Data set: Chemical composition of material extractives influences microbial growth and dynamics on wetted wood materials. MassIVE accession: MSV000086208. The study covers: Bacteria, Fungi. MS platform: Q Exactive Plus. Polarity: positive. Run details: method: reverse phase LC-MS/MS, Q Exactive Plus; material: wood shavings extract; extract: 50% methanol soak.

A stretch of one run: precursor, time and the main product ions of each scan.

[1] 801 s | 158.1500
data = [
    (102.091, 25),
    (158.154, 100)
]

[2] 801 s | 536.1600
data = [
    (73.047, 17),
    (149.045, 70),
    (167.055, 5),
    (221.084, 14),
    (223.063, 11),
    (225.043, 5),
    (281.051, 100),
    (282.051, 15),
    (299.061, 51),
    (300.062, 6),
    (326.965, 7),
    (341.018, 7),
    (344.974, 12),
    (415.036, 4)
]

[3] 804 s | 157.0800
data = [
    (53.081, 6),
    (102.091, 12),
    (118.954, 6),
    (142.051, 7),
    (157.084, 100)
]

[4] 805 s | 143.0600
data = [
    (50.986, 6),
    (55.046, 6),
    (69.045, 42),
    (75.026, 14),
    (77.038, 7),
    (143.063, 100)
]

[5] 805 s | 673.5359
data = [
    (75.026, 100),
    (93.036, 7),
    (117.073, 36),
    (286.219, 23),
    (304.230, 10),
    (328.265, 11)
]

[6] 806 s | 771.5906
data = [
    (149.045, 47),
    (286.220, 8),
    (328.266, 15),
    (360.238, 100),
    (361.240, 12)
]

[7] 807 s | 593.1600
data = [
    (73.047, 100),
    (91.057, 8),
    (116.943, 4),
    (149.045, 10),
    (208.175, 5),
    (221.085, 27),
    (239.096, 8),
    (243.792, 5),
    (268.979, 28),
    (281.052, 17),
    (285.009, 64),
    (299.061, 7),
    (355.069, 30)
]

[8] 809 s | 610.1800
data = [
    (73.047, 100),
    (91.057, 8),
    (149.045, 42),
    (167.055, 4),
    (221.084, 85),
    (222.085, 6),
    (225.043, 5),
    (239.095, 18),
    (266.999, 6),
    (268.978, 32),
    (281.051, 42),
    (282.051, 4),
    (285.009, 71),
    (286.010, 6),
    (299.061, 23),
    (344.976, 7),
    (355.069, 79),
    (356.069, 10),
    (400.984, 8)
]

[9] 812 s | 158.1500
data = [
    (50.977, 2),
    (57.070, 2),
    (75.026, 2),
    (102.091, 25),
    (158.154, 100)
]

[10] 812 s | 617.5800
data = [
    (288.009, 72),
    (289.000, 58),
    (352.067, 61),
    (358.067, 84),
    (359.065, 100),
    (360.067, 94)
]

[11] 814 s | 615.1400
data = [
    (149.045, 25),
    (221.084, 28),
    (222.085, 21),
    (223.081, 38),
    (224.081, 14),
    (270.974, 16),
    (283.049, 29),
    (284.049, 14),
    (285.010, 26),
    (286.010, 26),
    (287.007, 65),
    (288.007, 28),
    (289.004, 24),
    (301.059, 19),
    (355.069, 18),
    (356.069, 29),
    (357.067, 100),
    (358.067, 76),
    (359.065, 73),
    (360.065, 21),
    (404.981, 15),
    (615.138, 82)
]

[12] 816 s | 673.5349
data = [
    (75.026, 100),
    (93.037, 7),
    (117.073, 31),
    (286.219, 19),
    (304.229, 9),
    (328.266, 8)
]

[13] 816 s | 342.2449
data = [
    (56.007, 5),
    (75.026, 100),
    (93.036, 5),
    (95.058, 6),
    (117.073, 11),
    (143.881, 5),
    (266.137, 6),
    (273.282, 5),
    (301.140, 48)
]

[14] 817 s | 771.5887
data = [
    (75.026, 7),
    (149.045, 47),
    (167.055, 5),
    (286.220, 8),
    (328.265, 15),
    (360.238, 100),
    (361.239, 15)
]

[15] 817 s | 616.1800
data = [
    (149.045, 25),
    (151.042, 20),
    (221.085, 22),
    (222.086, 21),
    (223.081, 43),
    (224.083, 25),
    (270.977, 28),
    (283.050, 22),
    (284.050, 23),
    (285.009, 10),
    (285.050, 9),
    (286.010, 22),
    (287.007, 61),
    (288.007, 46),
    (289.005, 33),
    (301.061, 18),
    (356.070, 23),
    (357.067, 79),
    (358.067, 100),
    (359.065, 86),
    (360.067, 50),
    (404.980, 11)
]

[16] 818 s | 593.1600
data = [
    (73.047, 100),
    (91.057, 13),
    (149.044, 16),
    (221.084, 33),
    (239.095, 8),
    (268.978, 30),
    (281.051, 20),
    (285.009, 65),
    (286.008, 7),
    (299.061, 11),
    (355.068, 27),
    (356.070, 6)
]

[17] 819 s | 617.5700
data = [
    (91.006, 20),
    (141.169, 16),
    (154.142, 19),
    (182.085, 16),
    (223.082, 21),
    (227.286, 22),
    (283.049, 23),
    (285.046, 20),
    (287.008, 24),
    (289.005, 38),
    (357.067, 27),
    (358.067, 34),
    (359.065, 100),
    (360.067, 34),
    (361.062, 24)
]

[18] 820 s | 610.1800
data = [
    (73.047, 100),
    (91.057, 5),
    (149.045, 43),
    (221.084, 82),
    (222.085, 6),
    (225.043, 5),
    (239.094, 17),
    (266.999, 11),
    (268.978, 28),
    (281.051, 39),
    (282.051, 5),
    (285.009, 60),
    (286.009, 6),
    (299.061, 18),
    (344.975, 6),
    (355.069, 74),
    (356.069, 11),
    (400.984, 8)
]

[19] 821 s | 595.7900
data = [
    (149.045, 21),
    (221.084, 42),
    (222.085, 17),
    (223.081, 23),
    (268.977, 27),
    (269.978, 20),
    (270.975, 26),
    (281.051, 26),
    (282.051, 14),
    (283.049, 24),
    (285.009, 92),
    (286.009, 64),
    (287.007, 100),
    (288.007, 18),
    (299.062, 17),
    (300.063, 11),
    (301.060, 12),
    (355.069, 39),
    (356.069, 38),
    (357.067, 81),
    (358.067, 26),
    (402.982, 17)
]

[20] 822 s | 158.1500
data = [
    (81.989, 2),
    (90.977, 3),
    (102.091, 22),
    (158.154, 100)
]

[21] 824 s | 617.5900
data = [
    (99.965, 21),
    (193.115, 20),
    (220.809, 23),
    (285.045, 24),
    (287.007, 34),
    (288.007, 41),
    (289.005, 22),
    (357.066, 38),
    (358.065, 29),
    (359.065, 100),
    (360.065, 40),
    (361.062, 42),
    (382.841, 24),
    (540.036, 23)
]

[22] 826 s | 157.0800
data = [
    (72.027, 4),
    (75.026, 4),
    (102.091, 22),
    (108.868, 4),
    (119.991, 4),
    (157.083, 100)
]

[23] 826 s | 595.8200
data = [
    (149.045, 20),
    (221.084, 40),
    (222.085, 11),
    (223.082, 15),
    (239.093, 10),
    (268.976, 25),
    (269.980, 14),
    (270.975, 25),
    (281.051, 27),
    (282.052, 16),
    (283.048, 22),
    (285.009, 86),
    (286.009, 52),
    (287.007, 100),
    (288.008, 11),
    (299.060, 11),
    (301.059, 15),
    (355.068, 49),
    (356.071, 39),
    (357.066, 81),
    (358.068, 19),
    (402.982, 18)
]

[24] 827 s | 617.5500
data = [
    (95.077, 19),
    (225.115, 24),
    (287.010, 35),
    (288.006, 84),
    (289.006, 39),
    (290.005, 35),
    (357.067, 88),
    (358.067, 38),
    (359.066, 100),
    (360.065, 37),
    (613.606, 26)
]

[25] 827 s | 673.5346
data = [
    (75.026, 100),
    (93.037, 7),
    (117.073, 31),
    (286.219, 21),
    (304.230, 9),
    (328.266, 8)
]

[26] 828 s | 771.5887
data = [
    (75.026, 6),
    (149.045, 50),
    (167.055, 6),
    (286.219, 6),
    (328.266, 12),
    (360.237, 100),
    (361.239, 11)
]

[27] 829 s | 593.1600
data = [
    (73.047, 100),
    (91.057, 10),
    (149.045, 19),
    (221.084, 42),
    (239.095, 8),
    (266.999, 7),
    (268.978, 32),
    (281.051, 23),
    (285.009, 67),
    (286.010, 5),
    (299.062, 13),
    (355.069, 27)
]

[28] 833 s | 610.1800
data = [
    (73.047, 100),
    (74.900, 8),
    (91.057, 10),
    (149.045, 44),
    (211.810, 7),
    (217.926, 8),
    (221.084, 93),
    (230.981, 6),
    (239.095, 19),
    (268.978, 34),
    (281.051, 45),
    (285.009, 72),
    (289.740, 7),
    (299.061, 24),
    (344.975, 7),
    (348.660, 8),
    (355.069, 85),
    (356.069, 12),
    (361.656, 9),
    (368.448, 6),
    (375.392, 7),
    (400.981, 7)
]

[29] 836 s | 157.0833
data = [
    (57.070, 1),
    (84.896, 1),
    (102.091, 22),
    (143.190, 2),
    (157.083, 100)
]

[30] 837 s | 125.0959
data = [
    (76.904, 71),
    (107.085, 100)
]

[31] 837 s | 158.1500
data = [
    (75.026, 2),
    (102.091, 26),
    (158.154, 100)
]

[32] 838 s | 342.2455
data = [
    (75.026, 100),
    (93.037, 6),
    (117.073, 15),
    (182.189, 5),
    (301.142, 33)
]

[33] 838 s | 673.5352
data = [
    (75.026, 100),
    (93.036, 7),
    (117.073, 30),
    (286.219, 19),
    (304.230, 8),
    (328.266, 10)
]

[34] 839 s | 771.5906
data = [
    (75.026, 5),
    (149.045, 53),
    (167.056, 4),
    (286.221, 4),
    (328.265, 18),
    (360.238, 100),
    (361.239, 13)
]

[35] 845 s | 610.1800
data = [
    (73.047, 100),
    (91.057, 9),
    (149.045, 42),
    (167.055, 4),
    (221.084, 82),
    (222.087, 6),
    (225.043, 5),
    (239.095, 20),
    (267.000, 4),
    (268.978, 29),
    (281.051, 39),
    (285.009, 74),
    (286.009, 6),
    (299.061, 20),
    (326.965, 5),
    (344.978, 6),
    (355.069, 72),
    (356.069, 10),
    (400.982, 7)
]

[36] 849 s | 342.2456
data = [
    (53.063, 5),
    (60.027, 5),
    (75.026, 100),
    (93.036, 6),
    (99.042, 5),
    (117.073, 12),
    (147.054, 6),
    (176.118, 7),
    (268.985, 6),
    (301.141, 43),
    (313.822, 6)
]

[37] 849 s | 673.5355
data = [
    (75.026, 100),
    (93.037, 5),
    (117.073, 34),
    (286.219, 21),
    (304.230, 8),
    (328.265, 12)
]

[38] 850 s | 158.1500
data = [
    (58.909, 1),
    (82.962, 1),
    (90.976, 1),
    (97.030, 1),
    (102.091, 25),
    (106.977, 2),
    (115.964, 3),
    (117.959, 12),
    (120.011, 2),
    (158.154, 100)
]

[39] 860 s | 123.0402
data = [
    (56.965, 46),
    (61.007, 90),
    (70.013, 100),
    (77.020, 5),
    (79.018, 34)
]

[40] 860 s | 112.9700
data = [
    (71.940, 36),
    (72.937, 35),
    (79.054, 15),
    (79.997, 88),
    (80.995, 10),
    (81.995, 10),
    (84.994, 10),
    (89.002, 100),
    (90.001, 12),
    (91.001, 17),
    (98.007, 14),
    (100.957, 33)
]

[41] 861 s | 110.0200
data = [
    (56.965, 11),
    (57.935, 5),
    (68.993, 8),
    (70.013, 12),
    (71.940, 39),
    (72.937, 69),
    (77.999, 90),
    (78.999, 69),
    (82.996, 20),
    (83.117, 5),
    (83.996, 8),
    (84.945, 6),
    (87.004, 54),
    (88.004, 100),
    (90.948, 13),
    (97.009, 9),
    (97.953, 6),
    (98.961, 22)
]

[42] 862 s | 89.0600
data = [
    (70.065, 71),
    (72.044, 100),
    (72.081, 40)
]

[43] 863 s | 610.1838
data = [
    (73.047, 100),
    (78.963, 5),
    (91.057, 7),
    (124.929, 6),
    (134.007, 7),
    (149.045, 35),
    (221.084, 93),
    (222.085, 8),
    (239.095, 14),
    (266.998, 8),
    (268.978, 37),
    (281.051, 34),
    (285.009, 65),
    (299.061, 30),
    (355.069, 81),
    (356.070, 12),
    (436.980, 8)
]

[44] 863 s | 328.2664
data = [
    (75.026, 100),
    (93.037, 9),
    (98.984, 20),
    (117.073, 13),
    (189.875, 8),
    (190.873, 7),
    (207.886, 5),
    (208.883, 8),
    (218.867, 14),
    (236.877, 12),
    (245.864, 14),
    (246.862, 25),
    (263.876, 9),
    (264.873, 17),
    (286.219, 16),
    (304.231, 9)
]

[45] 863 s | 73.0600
data = [
    (52.675, 85),
    (54.016, 100),
    (54.103, 82)
]

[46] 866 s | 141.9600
data = [
    (56.965, 8),
    (57.893, 5),
    (60.092, 16),
    (61.007, 78),
    (61.943, 15),
    (68.888, 20),
    (70.012, 100),
    (79.018, 36),
    (100.956, 6),
    (113.963, 6)
]

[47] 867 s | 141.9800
data = [
    (56.965, 9),
    (61.007, 84),
    (70.013, 100),
    (77.020, 4),
    (79.018, 43),
    (100.957, 5),
    (113.963, 5)
]

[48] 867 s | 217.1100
data = [
    (69.070, 4),
    (83.049, 17),
    (101.060, 8),
    (111.044, 36),
    (131.001, 4),
    (133.927, 10),
    (134.954, 4),
    (135.926, 8),
    (155.070, 70),
    (173.081, 78),
    (176.985, 7),
    (199.096, 10),
    (217.106, 100)
]

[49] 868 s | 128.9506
data = [
    (70.942, 5),
    (76.001, 4),
    (77.001, 12),
    (85.007, 8),
    (86.006, 11),
    (89.060, 6),
    (111.968, 100),
    (112.966, 51),
    (125.984, 5)
]

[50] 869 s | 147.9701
data = [
    (59.049, 36),
    (68.993, 7),
    (72.937, 5),
    (73.065, 55),
    (74.068, 7),
    (77.999, 19),
    (87.004, 12),
    (104.008, 15),
    (105.033, 10),
    (110.008, 10),
    (111.968, 9),
    (113.963, 100),
    (121.029, 19),
    (122.019, 9),
    (132.003, 19)
]

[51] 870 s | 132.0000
data = [
    (72.937, 22),
    (75.026, 7),
    (78.999, 44),
    (79.997, 20),
    (83.997, 6),
    (84.994, 4),
    (88.004, 56),
    (89.002, 24),
    (98.961, 8),
    (113.964, 53),
    (114.966, 11),
    (115.964, 100),
    (117.959, 49)
]

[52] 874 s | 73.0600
data = [
    (51.204, 50),
    (51.923, 33),
    (56.163, 41),
    (56.989, 40),
    (57.834, 55),
    (60.944, 51),
    (62.835, 47),
    (63.077, 36),
    (65.068, 45),
    (66.626, 56),
    (67.425, 46),
    (67.695, 57),
    (68.789, 68),
    (69.911, 70),
    (70.480, 56),
    (70.483, 63),
    (71.060, 100)
]

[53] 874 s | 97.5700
data = [
    (56.899, 69),
    (56.965, 96),
    (72.937, 100),
    (77.999, 94)
]

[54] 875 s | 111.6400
data = [
    (56.965, 100),
    (59.928, 7),
    (61.007, 42),
    (70.013, 64),
    (78.999, 57),
    (79.018, 35),
    (79.996, 17),
    (88.004, 68),
    (89.002, 47),
    (96.032, 8),
    (97.953, 10),
    (98.961, 16),
    (100.956, 9)
]

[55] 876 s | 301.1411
data = [
    (102.868, 5),
    (137.059, 59),
    (138.062, 6),
    (138.999, 4),
    (153.054, 100),
    (153.923, 5),
    (175.004, 5),
    (177.055, 9),
    (218.867, 9),
    (219.897, 22),
    (236.878, 8),
    (237.907, 8),
    (269.706, 5),
    (274.718, 5)
]

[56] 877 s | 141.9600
data = [
    (56.942, 4),
    (56.965, 9),
    (61.007, 86),
    (70.012, 100),
    (79.018, 38),
    (113.964, 12)
]

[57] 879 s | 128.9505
data = [
    (70.942, 7),
    (77.001, 14),
    (85.007, 5),
    (86.006, 8),
    (89.059, 6),
    (111.968, 100),
    (112.966, 28),
    (125.984, 6)
]

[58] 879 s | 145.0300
data = [
    (62.929, 15),
    (72.009, 7),
    (84.960, 10),
    (100.076, 5),
    (103.955, 100),
    (104.008, 30),
    (121.966, 32),
    (122.019, 28),
    (131.961, 7)
]

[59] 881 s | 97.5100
data = [
    (56.050, 24),
    (56.965, 90),
    (72.937, 100),
    (77.998, 37),
    (87.004, 25),
    (90.948, 21),
    (94.968, 22)
]

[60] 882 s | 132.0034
data = [
    (72.937, 59),
    (75.026, 12),
    (78.999, 42),
    (79.997, 22),
    (88.004, 50),
    (89.002, 30),
    (98.961, 7),
    (113.963, 100),
    (114.966, 18),
    (115.964, 100),
    (117.959, 45)
]
